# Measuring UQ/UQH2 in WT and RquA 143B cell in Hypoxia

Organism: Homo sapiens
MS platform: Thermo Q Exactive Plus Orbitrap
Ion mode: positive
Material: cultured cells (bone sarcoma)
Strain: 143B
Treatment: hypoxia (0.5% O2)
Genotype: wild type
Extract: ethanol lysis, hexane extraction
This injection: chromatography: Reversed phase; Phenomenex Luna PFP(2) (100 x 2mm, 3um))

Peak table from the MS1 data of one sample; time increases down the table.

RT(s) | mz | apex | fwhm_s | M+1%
121 | 872.551 | 4.7e4 | 8 | -
121 | 888.528 | 7.0e4 | 3 | -
121 | 794.070 | 6.2e4 | 8 | -
121 | 806.070 | 4.6e4 | 10 | -
121 | 847.534 | 4.1e4 | 9 | -
121 | 746.325 | 3.8e4 | 2 | -
121 | 849.525 | 3.6e4 | 1 | -
121 | 615.458 | 5.3e4 | 3 | 75
121 | 796.072 | 4.9e4 | 3 | -
121 | 776.043 | 4.0e4 | 1 | -
121 | 803.071 | 3.9e4 | 1 | -
121 | 783.060 | 3.8e4 | 4 | -
121 | 844.532 | 1.4e5 | 14 | -
121 | 830.568 | 9.1e4 | 15 | -
121 | 863.515 | 6.6e4 | 8 | -
121 | 786.073 | 4.7e4 | 1 | -
121 | 765.582 | 8.2e4 | 1 | -
121 | 789.053 | 5.9e4 | 11 | -
121 | 805.550 | 4.7e4 | 1 | -
122 | 601.523 | 5.7e4 | 1 | -
122 | 631.625 | 5.7e4 | 1 | -
122 | 862.637 | 5.9e4 | 13 | -
122 | 664.531 | 1.1e5 | 1 | -
122 | 854.562 | 4.9e4 | 7 | -
122 | 877.547 | 3.9e4 | 2 | -
122 | 829.551 | 7.8e4 | 14 | -
122 | 791.552 | 7.5e4 | 1 | -
122 | 605.538 | 6.8e4 | 2 | -
122 | 831.564 | 4.4e4 | 9 | -
122 | 902.549 | 3.6e4 | 5 | -
123 | 807.080 | 4.3e4 | 1 | -
123 | 760.056 | 3.8e4 | 2 | -
123 | 761.480 | 1.6e5 | 5 | -
123 | 765.573 | 7.9e4 | 2 | -
123 | 808.077 | 3.7e4 | 1 | -
123 | 870.557 | 6.4e4 | 6 | -
123 | 685.435 | 5.1e4 | 1 | -
123 | 628.533 | 8.7e4 | 13 | -
123 | 805.557 | 5.2e4 | 3 | -
123 | 889.556 | 5.0e4 | 1 | -
123 | 882.599 | 5.9e4 | 38 | -
124 | 664.545 | 1.3e5 | 5 | -
124 | 887.548 | 7.7e4 | 5 | 71
124 | 751.545 | 4.3e4 | 1 | -
124 | 791.627 | 1.1e5 | 35 | -
124 | 850.668 | 6.4e4 | 12 | -
124 | 804.545 | 5.9e4 | 2 | -
124 | 724.528 | 5.1e4 | 8 | -
124 | 846.534 | 4.5e4 | 2 | -
124 | 727.550 | 4.0e4 | 5 | -
124 | 803.647 | 3.8e4 | 1 | -
124 | 829.543 | 7.4e4 | 2 | -
124 | 819.606 | 8.3e4 | 14 | -
124 | 728.554 | 6.6e4 | 4 | -
124 | 818.719 | 4.2e4 | 12 | -
124 | 630.623 | 6.4e4 | 1 | -
124 | 801.057 | 4.3e4 | 4 | -
124 | 846.523 | 3.7e4 | 5 | -
125 | 746.325 | 4.1e4 | 1 | -
125 | 765.585 | 7.7e4 | 2 | -
125 | 856.581 | 4.5e4 | 4 | -
125 | 704.554 | 1.5e5 | 3 | -
125 | 738.542 | 5.5e4 | 1 | 34
125 | 786.482 | 1.2e5 | 5 | -
125 | 862.654 | 5.8e4 | 4 | -
125 | 728.550 | 7.3e4 | 2 | -
125 | 691.544 | 6.9e4 | 17 | -
125 | 850.684 | 5.6e4 | 2 | -
125 | 906.604 | 4.4e4 | 8 | -
125 | 865.653 | 3.6e4 | 8 | -
125 | 802.658 | 1.0e5 | 3 | -
125 | 786.368 | 9.2e4 | 8 | -
125 | 835.613 | 6.2e4 | 2 | -
125 | 827.695 | 5.4e4 | 11 | -
126 | 657.561 | 9.7e4 | 2 | -
126 | 848.672 | 8.5e4 | 9 | -
126 | 845.539 | 5.1e4 | 6 | -
126 | 866.663 | 5.1e4 | 45 | -
126 | 888.538 | 5.0e4 | 1 | -
126 | 803.638 | 4.4e4 | 3 | -
126 | 817.570 | 3.9e4 | 4 | -
126 | 805.565 | 3.8e4 | 2 | -
126 | 801.658 | 1.4e5 | 4 | -
126 | 825.670 | 9.7e4 | 18 | -
126 | 663.571 | 7.0e4 | 2 | -
126 | 856.596 | 5.0e4 | 1 | -
126 | 681.584 | 4.7e4 | 2 | -
126 | 717.566 | 6.1e4 | 7 | -
126 | 729.554 | 3.6e4 | 5 | -
126 | 861.513 | 6.2e4 | 1 | -
126 | 694.567 | 6.5e4 | 13 | -
126 | 724.525 | 5.8e4 | 7 | -
126 | 751.545 | 3.7e4 | 2 | -
126 | 863.667 | 3.7e4 | 5 | -
126 | 886.531 | 4.6e4 | 2 | -
127 | 802.650 | 9.9e4 | 1 | -
127 | 849.659 | 5.0e4 | 8 | -
127 | 738.556 | 4.6e4 | 11 | -
127 | 786.299 | 9.0e4 | 24 | -
127 | 605.548 | 7.3e4 | 1 | -
127 | 804.557 | 6.1e4 | 4 | -
127 | 889.558 | 4.5e4 | 4 | -
127 | 630.621 | 4.5e4 | 2 | -
127 | 727.552 | 4.0e4 | 1 | -
127 | 794.069 | 3.6e4 | 5 | -
127 | 760.062 | 4.2e4 | 4 | -
127 | 664.534 | 9.9e4 | 1 | -
127 | 886.517 | 6.5e4 | 2 | -
127 | 780.060 | 4.8e4 | 10 | -
128 | 704.564 | 1.2e5 | 1 | -
128 | 765.575 | 6.1e4 | 1 | -
128 | 630.620 | 4.3e4 | 1 | -
128 | 680.482 | 1.1e5 | 3 | 50
129 | 862.630 | 3.9e4 | 1 | -
129 | 761.876 | 6.2e4 | 5 | -
129 | 835.606 | 5.8e4 | 2 | -
129 | 786.902 | 5.3e4 | 1 | -
129 | 760.811 | 8.9e4 | 1 | 50
129 | 802.657 | 9.1e4 | 3 | -
129 | 829.556 | 5.2e4 | 1 | -
130 | 861.516 | 3.8e4 | 2 | -
130 | 801.655 | 1.1e5 | 3 | -
130 | 728.534 | 5.8e4 | 1 | -
130 | 829.548 | 6.1e4 | 3 | -
130 | 850.680 | 5.5e4 | 6 | -
130 | 827.697 | 5.2e4 | 11 | -
130 | 613.614 | 7.2e4 | 2 | -
130 | 765.573 | 6.2e4 | 2 | -
130 | 826.661 | 3.6e4 | 2 | -
131 | 886.514 | 4.9e4 | 1 | -
131 | 665.543 | 4.5e4 | 2 | -
131 | 801.056 | 3.7e4 | 2 | -
131 | 786.368 | 8.4e4 | 9 | -
131 | 728.544 | 6.6e4 | 5 | -
131 | 761.216 | 4.3e4 | 10 | -
131 | 887.554 | 4.9e4 | 2 | -
132 | 731.562 | 1.5e5 | 3 | -
132 | 861.502 | 4.7e4 | 1 | -
132 | 805.566 | 3.9e4 | 1 | -
132 | 601.522 | 8.0e4 | 10 | 43
132 | 765.576 | 6.7e4 | 2 | -
132 | 803.636 | 4.6e4 | 2 | -
133 | 888.548 | 4.0e4 | 8 | -
133 | 616.630 | 3.7e4 | 2 | -
133 | 801.654 | 1.2e5 | 3 | -
133 | 664.535 | 8.7e4 | 6 | -
133 | 728.537 | 7.6e4 | 1 | -
133 | 761.479 | 1.4e5 | 5 | -
134 | 761.879 | 4.2e4 | 2 | -
134 | 674.462 | 1.4e5 | 4 | -
134 | 664.548 | 8.7e4 | 2 | -
134 | 886.533 | 3.8e4 | 1 | -
134 | 675.465 | 6.0e4 | 4 | -
134 | 887.550 | 5.7e4 | 10 | -
134 | 803.647 | 4.2e4 | 1 | -
134 | 788.056 | 4.1e4 | 4 | -
134 | 772.074 | 3.9e4 | 4 | -
135 | 826.642 | 4.2e4 | 1 | -
135 | 861.518 | 3.9e4 | 7 | -
135 | 802.645 | 9.0e4 | 2 | -
135 | 849.655 | 4.1e4 | 7 | -
136 | 786.300 | 7.4e4 | 10 | 49
136 | 830.570 | 5.6e4 | 2 | 46
136 | 776.668 | 1.2e5 | 15 | -
136 | 835.605 | 6.4e4 | 3 | -
136 | 829.550 | 6.4e4 | 5 | -
136 | 765.576 | 6.2e4 | 1 | -
136 | 850.669 | 4.9e4 | 2 | -
136 | 738.555 | 4.0e4 | 6 | -
136 | 613.621 | 1.1e5 | 7 | -
136 | 616.628 | 4.7e4 | 2 | -
136 | 787.488 | 4.0e4 | 1 | -
136 | 664.545 | 9.4e4 | 5 | -
136 | 858.596 | 4.8e4 | 17 | 52
136 | 886.521 | 4.7e4 | 2 | -
137 | 761.481 | 1.4e5 | 3 | -
137 | 802.662 | 7.7e4 | 2 | -
137 | 829.542 | 5.2e4 | 1 | -
137 | 694.565 | 4.5e4 | 1 | -
137 | 886.533 | 4.0e4 | 1 | -
138 | 802.648 | 8.5e4 | 1 | -
138 | 850.679 | 5.1e4 | 2 | 77
138 | 645.546 | 4.1e4 | 9 | -
138 | 803.638 | 5.2e4 | 3 | -
138 | 734.300 | 3.8e4 | 2 | -
138 | 863.652 | 3.8e4 | 2 | -
138 | 604.523 | 8.1e4 | 2 | -
138 | 845.541 | 4.2e4 | 10 | -
138 | 850.534 | 3.7e4 | 7 | -
138 | 801.659 | 1.1e5 | 4 | -
138 | 803.649 | 4.2e4 | 1 | -
139 | 786.482 | 9.7e4 | 10 | -
139 | 604.524 | 8.3e4 | 6 | -
139 | 804.545 | 5.1e4 | 3 | -
139 | 664.526 | 7.7e4 | 2 | -
139 | 888.549 | 3.6e4 | 5 | -
139 | 829.546 | 6.3e4 | 1 | -
140 | 848.672 | 7.5e4 | 5 | -
140 | 765.595 | 5.8e4 | 2 | -
140 | 858.615 | 5.0e4 | 1 | -
140 | 664.444 | 4.0e4 | 1 | -
140 | 615.624 | 8.7e4 | 2 | -
140 | 848.649 | 5.1e4 | 1 | -
140 | 694.559 | 5.4e4 | 1 | -
140 | 803.637 | 6.1e4 | 2 | -
141 | 886.528 | 4.3e4 | 3 | -
141 | 849.653 | 3.6e4 | 2 | -
141 | 664.542 | 7.9e4 | 1 | -
141 | 601.517 | 6.8e4 | 3 | -
141 | 604.606 | 4.5e4 | 2 | -
141 | 664.443 | 1.0e5 | 1 | -
141 | 680.481 | 6.0e4 | 2 | 50
142 | 647.456 | 9.3e4 | 1 | 54
142 | 801.052 | 3.6e4 | 3 | -
142 | 850.536 | 4.3e4 | 4 | -
142 | 731.563 | 1.4e5 | 6 | -
142 | 761.875 | 7.1e4 | 15 | -
142 | 628.534 | 6.8e4 | 6 | -
142 | 803.650 | 4.5e4 | 1 | -
142 | 850.664 | 4.1e4 | 1 | -
142 | 746.881 | 3.6e4 | 4 | -
142 | 850.528 | 4.7e4 | 1 | -
142 | 802.065 | 3.7e4 | 9 | -
142 | 805.558 | 5.2e4 | 12 | -
142 | 889.561 | 4.3e4 | 8 | -
142 | 801.682 | 1.3e5 | 1 | -
142 | 802.646 | 1.2e5 | 6 | -
142 | 761.819 | 4.8e4 | 6 | -
142 | 861.517 | 4.4e4 | 2 | -
142 | 788.052 | 3.6e4 | 4 | -
142 | 704.565 | 1.5e5 | 17 | -
142 | 886.516 | 5.8e4 | 2 | -
143 | 804.547 | 7.3e4 | 2 | -
143 | 848.650 | 6.1e4 | 1 | -
143 | 665.528 | 4.8e4 | 4 | -
143 | 803.637 | 4.3e4 | 1 | -
143 | 844.531 | 9.7e4 | 9 | 43
143 | 746.716 | 5.6e4 | 4 | -
143 | 887.554 | 5.6e4 | 2 | -
143 | 801.658 | 1.3e5 | 6 | -
143 | 664.529 | 7.8e4 | 3 | 50
143 | 781.053 | 4.3e4 | 4 | -
143 | 870.551 | 5.7e4 | 5 | -
143 | 851.671 | 4.0e4 | 1 | -
143 | 611.536 | 5.2e4 | 2 | -
143 | 906.601 | 4.4e4 | 5 | -
144 | 664.448 | 5.2e4 | 2 | -
144 | 850.685 | 6.1e4 | 4 | -
144 | 848.674 | 7.7e4 | 1 | -
144 | 850.668 | 4.4e4 | 1 | -
145 | 886.514 | 5.3e4 | 1 | -
145 | 889.563 | 4.1e4 | 1 | -
145 | 796.070 | 3.7e4 | 8 | -
145 | 600.606 | 5.9e4 | 4 | -
145 | 876.553 | 5.3e4 | 5 | 59
145 | 888.544 | 4.1e4 | 3 | -
145 | 848.648 | 6.6e4 | 0 | -
145 | 789.053 | 4.3e4 | 1 | -
145 | 888.534 | 3.8e4 | 1 | -
145 | 826.643 | 4.0e4 | 1 | -
145 | 887.558 | 5.8e4 | 1 | -
145 | 786.367 | 7.0e4 | 1 | -
145 | 761.359 | 6.8e4 | 18 | -
145 | 886.526 | 6.0e4 | 3 | -
145 | 761.214 | 4.3e4 | 4 | -
145 | 734.299 | 3.7e4 | 7 | -
146 | 704.567 | 1.6e5 | 3 | -
146 | 804.546 | 7.5e4 | 3 | -
146 | 856.577 | 4.5e4 | 6 | -
146 | 791.619 | 9.0e4 | 11 | -
146 | 765.593 | 5.5e4 | 1 | -
146 | 863.654 | 4.0e4 | 2 | -
146 | 631.622 | 1.6e5 | 1 | -
146 | 633.638 | 1.0e5 | 1 | -
146 | 601.521 | 9.2e4 | 1 | -
146 | 628.621 | 4.2e4 | 3 | -
146 | 786.297 | 7.3e4 | 3 | -
146 | 845.525 | 4.4e4 | 1 | -
146 | 859.596 | 4.2e4 | 6 | -
146 | 731.565 | 1.5e5 | 6 | -
146 | 664.528 | 8.4e4 | 1 | 48
146 | 876.561 | 5.0e4 | 1 | -
146 | 694.560 | 4.7e4 | 2 | -
146 | 888.551 | 4.4e4 | 2 | -
146 | 793.066 | 4.3e4 | 7 | -
147 | 848.649 | 6.6e4 | 3 | -
147 | 760.215 | 5.7e4 | 5 | -
147 | 805.562 | 5.7e4 | 1 | -
147 | 835.637 | 7.2e4 | 1 | -
147 | 780.054 | 5.1e4 | 6 | -
147 | 801.677 | 1.2e5 | 1 | -
147 | 850.536 | 4.2e4 | 6 | -
147 | 664.541 | 9.6e4 | 2 | -
147 | 760.810 | 9.4e4 | 3 | 51
147 | 850.668 | 5.4e4 | 3 | -
147 | 738.551 | 4.2e4 | 8 | -
147 | 715.545 | 4.2e4 | 3 | -
148 | 906.601 | 4.4e4 | 4 | -
148 | 861.514 | 4.6e4 | 5 | -
148 | 865.649 | 4.3e4 | 2 | -
148 | 802.649 | 1.1e5 | 4 | -
148 | 850.685 | 5.4e4 | 1 | -
148 | 628.537 | 6.6e4 | 11 | -
148 | 888.536 | 5.1e4 | 3 | -
148 | 780.058 | 3.9e4 | 1 | -
148 | 664.440 | 1.0e5 | 1 | -
148 | 647.456 | 1.0e5 | 0 | -
148 | 789.053 | 4.0e4 | 2 | -
148 | 630.618 | 5.5e4 | 2 | -
148 | 781.055 | 4.2e4 | 4 | 76
148 | 863.652 | 3.7e4 | 1 | -
149 | 611.538 | 5.4e4 | 9 | -
149 | 889.561 | 4.7e4 | 5 | -
149 | 795.062 | 3.6e4 | 5 | -
149 | 791.606 | 9.1e4 | 3 | -
149 | 848.672 | 8.2e4 | 1 | -
149 | 850.666 | 4.9e4 | 1 | -
149 | 704.555 | 1.5e5 | 1 | -
149 | 803.640 | 6.5e4 | 7 | -
149 | 856.581 | 4.7e4 | 4 | -
149 | 664.545 | 8.4e4 | 2 | -
149 | 835.640 | 7.1e4 | 1 | -
149 | 818.717 | 4.5e4 | 17 | -
150 | 765.574 | 5.5e4 | 1 | -
150 | 780.055 | 5.3e4 | 8 | -
150 | 604.534 | 6.0e4 | 6 | -
150 | 610.590 | 9.2e4 | 13 | -
150 | 630.633 | 8.1e4 | 3 | -
150 | 786.367 | 6.7e4 | 1 | -
150 | 640.637 | 4.6e4 | 2 | -
151 | 741.555 | 6.4e4 | 5 | -
151 | 802.649 | 1.2e5 | 3 | -
151 | 844.518 | 7.1e4 | 1 | -
151 | 850.684 | 6.5e4 | 1 | -
151 | 846.642 | 4.1e4 | 2 | -
151 | 793.068 | 3.8e4 | 12 | -
151 | 801.666 | 1.3e5 | 1 | -
151 | 861.516 | 4.5e4 | 1 | -
151 | 761.215 | 4.0e4 | 7 | -
151 | 802.066 | 3.7e4 | 8 | -
151 | 856.595 | 5.3e4 | 1 | -
151 | 850.663 | 5.9e4 | 2 | -
151 | 846.634 | 4.1e4 | 2 | -
151 | 704.555 | 1.3e5 | 2 | -
151 | 844.534 | 7.5e4 | 2 | -
151 | 859.599 | 5.3e4 | 7 | -
151 | 886.527 | 5.3e4 | 12 | -
151 | 906.600 | 3.9e4 | 2 | -
152 | 731.559 | 1.4e5 | 2 | -
152 | 849.657 | 5.1e4 | 15 | -
152 | 604.538 | 5.4e4 | 9 | -
152 | 855.568 | 8.8e4 | 6 | -
152 | 743.577 | 1.3e5 | 8 | -
152 | 829.551 | 1.1e5 | 10 | 70
152 | 848.672 | 9.1e4 | 8 | -
152 | 850.681 | 6.7e4 | 1 | -
152 | 856.583 | 6.4e4 | 1 | -
152 | 734.299 | 3.7e4 | 2 | -
152 | 741.562 | 7.4e4 | 3 | -
152 | 760.216 | 5.9e4 | 5 | -
152 | 738.547 | 4.6e4 | 4 | -
152 | 725.531 | 3.8e4 | 38 | -
152 | 854.563 | 1.4e5 | 9 | -
152 | 760.811 | 9.4e4 | 5 | -
152 | 694.569 | 6.3e4 | 1 | -
153 | 802.652 | 1.1e5 | 3 | -
153 | 844.523 | 6.8e4 | 1 | -
153 | 786.902 | 6.7e4 | 2 | -
153 | 760.875 | 1.6e5 | 62 | -
153 | 801.680 | 1.4e5 | 3 | -
153 | 818.596 | 1.2e5 | 10 | -
153 | 839.644 | 1.0e5 | 8 | -
153 | 850.681 | 6.8e4 | 6 | -
153 | 761.820 | 4.9e4 | 6 | -
153 | 846.627 | 4.9e4 | 1 | -
153 | 831.565 | 3.6e4 | 5 | -
154 | 791.607 | 1.0e5 | 6 | -
154 | 856.580 | 5.2e4 | 3 | -
154 | 851.674 | 4.5e4 | 8 | -
154 | 865.643 | 4.3e4 | 5 | -
154 | 664.444 | 4.4e4 | 2 | -
154 | 679.514 | 3.6e4 | 5 | -
154 | 734.298 | 4.0e4 | 2 | -
154 | 664.544 | 7.7e4 | 1 | -
154 | 694.562 | 5.4e4 | 4 | -
154 | 888.535 | 3.6e4 | 3 | -
154 | 819.604 | 7.0e4 | 15 | -
155 | 765.575 | 5.3e4 | 1 | -
155 | 704.556 | 1.4e5 | 1 | -
155 | 664.529 | 6.6e4 | 2 | -
155 | 861.517 | 4.6e4 | 1 | -
155 | 717.562 | 4.5e4 | 3 | -
155 | 870.554 | 5.5e4 | 12 | -
155 | 906.601 | 4.6e4 | 22 | -
155 | 706.795 | 4.5e4 | 1 | -
155 | 827.691 | 5.4e4 | 16 | -
155 | 788.049 | 4.1e4 | 1 | -
155 | 760.215 | 5.6e4 | 3 | 62
155 | 889.561 | 4.3e4 | 5 | -
156 | 818.717 | 4.2e4 | 3 | -
